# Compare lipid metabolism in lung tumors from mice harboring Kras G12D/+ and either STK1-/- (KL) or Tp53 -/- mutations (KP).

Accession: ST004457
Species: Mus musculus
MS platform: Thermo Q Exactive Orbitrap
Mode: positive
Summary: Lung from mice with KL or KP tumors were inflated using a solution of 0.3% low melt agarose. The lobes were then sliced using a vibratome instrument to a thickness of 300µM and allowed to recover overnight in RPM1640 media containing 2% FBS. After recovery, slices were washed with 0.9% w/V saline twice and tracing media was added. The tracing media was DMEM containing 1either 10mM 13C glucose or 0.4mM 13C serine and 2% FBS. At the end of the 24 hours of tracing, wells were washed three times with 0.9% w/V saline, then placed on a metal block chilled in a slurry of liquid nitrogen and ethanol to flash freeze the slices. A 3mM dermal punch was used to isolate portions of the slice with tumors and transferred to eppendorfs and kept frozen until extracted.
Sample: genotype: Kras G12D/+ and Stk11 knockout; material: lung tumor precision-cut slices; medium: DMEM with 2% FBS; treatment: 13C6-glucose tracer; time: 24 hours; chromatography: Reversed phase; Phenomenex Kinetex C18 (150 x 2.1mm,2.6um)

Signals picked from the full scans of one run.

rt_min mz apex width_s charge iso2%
7.67 348.289 5.4e6 6 1 3
7.67 548.371 1.2e6 5 1 -
7.67 530.324 1.2e6 6 1 -
7.68 353.245 2.6e6 5 1 -
7.69 502.290 4.2e6 6 1 6
7.69 688.499 1.8e6 6 1 12
7.70 286.310 8.4e6 9 1 17
7.70 532.337 6.1e6 5 1 4
7.70 425.287 5.7e6 4 1 3
7.70 403.305 3.1e6 5 1 -
7.70 473.340 2.3e6 5 1 -
7.70 693.454 1.4e6 5 - -
7.71 521.332 4.4e6 5 1 5
7.71 602.370 1.1e6 5 1 -
7.72 311.258 1.0e7 6 1 4
7.72 314.268 6.5e6 6 1 -
7.72 346.295 3.0e6 6 1 4
7.72 367.224 1.7e6 5 1 -
7.72 349.305 1.8e6 6 1 -
7.72 255.232 1.5e6 7 1 -
7.73 672.421 4.1e6 6 1 8
7.73 429.318 2.9e6 5 1 -
7.73 580.397 1.2e6 7 - -
7.73 536.334 1.2e6 5 1 -
7.73 504.333 1.2e6 5 - -
7.73 434.339 1.1e6 6 - -
7.74 594.353 3.5e6 4 1 8
7.74 357.240 1.9e6 4 1 -
7.74 597.363 1.2e6 4 1 -
7.75 317.247 3.5e6 5 1 -
7.75 575.381 2.9e6 5 1 25
7.76 572.371 9.1e6 5 1 9
7.76 385.292 7.8e6 4 1 10
7.76 269.247 3.2e6 5 1 6
7.76 391.312 2.1e6 4 1 -
7.76 301.211 1.5e6 9 - -
7.77 363.310 4.5e6 5 1 11
7.77 383.347 2.8e6 4 1 -
7.77 369.330 1.2e6 4 1 -
7.77 545.361 1.2e6 7 1 -
7.79 518.301 2.0e6 8 1 -
7.79 360.311 2.5e6 6 1 -
7.81 537.368 6.5e6 6 1 5
7.81 520.316 2.1e6 6 1 7
7.81 513.365 1.8e6 6 1 -
7.82 514.380 1.4e6 5 - -
7.85 578.379 1.6e6 6 1 -
7.85 532.365 1.5e6 5 1 -
7.85 514.355 1.3e6 5 - -
7.86 556.397 5.2e6 7 1 6
7.86 530.324 4.4e6 5 1 -
7.86 327.232 2.0e6 5 1 -
7.88 440.304 3.9e6 3 - -
7.89 548.371 6.8e6 6 1 9
7.89 551.381 2.0e6 6 1 19
7.89 350.326 1.0e6 5 1 -
7.91 473.340 9.8e6 6 1 3
7.91 676.454 1.1e6 18 - -
7.92 341.247 3.4e6 6 1 3
7.92 441.307 2.7e6 6 1 -
7.93 443.323 4.1e6 6 1 4
7.93 355.284 3.3e6 6 1 5
7.93 406.294 2.0e6 6 1 -
7.93 468.308 1.8e6 6 1 -
7.93 343.295 1.6e6 35 1 -
7.93 340.284 1.4e6 6 - -
7.94 263.237 2.9e6 6 1 -
7.94 358.294 2.5e6 5 1 -
7.94 403.284 2.4e6 6 1 6
7.94 337.273 1.9e6 6 1 -
7.94 299.258 1.1e6 6 - -
7.95 460.280 1.0e7 9 1 -
7.95 379.284 4.8e6 5 1 7
7.96 382.294 2.8e6 5 1 -
7.97 462.295 2.4e6 7 1 4
7.97 380.276 1.5e6 5 1 -
7.97 287.237 1.3e6 5 1 -
7.97 305.247 1.3e6 6 1 -
7.97 540.447 1.1e6 5 1 -
7.98 401.266 2.0e6 4 1 -
7.98 377.266 1.8e6 4 1 -
7.98 404.276 1.3e6 4 1 -
7.99 369.351 1.1e6 25 1 -
8.00 327.227 2.3e6 3 - -
8.00 506.361 3.3e6 6 1 -
8.00 528.343 1.0e6 5 1 -
8.01 672.422 2.7e6 7 1 -
8.01 674.463 1.3e6 5 1 7
8.02 530.358 1.9e6 5 1 -
8.05 508.377 6.2e6 7 1 5
8.07 546.353 9.5e6 5 1 6
8.07 549.363 1.3e6 5 1 13
8.08 779.518 1.9e6 5 1 -
8.09 527.381 8.0e6 5 1 9
8.10 1016.574 1.2e6 5 1 15
8.11 669.331 3.7e6 5 1 8
8.11 686.358 3.6e6 5 1 -
8.11 691.313 1.3e6 5 1 12
8.11 1013.564 1.3e6 5 1 25
8.11 581.243 1.0e6 5 1 -
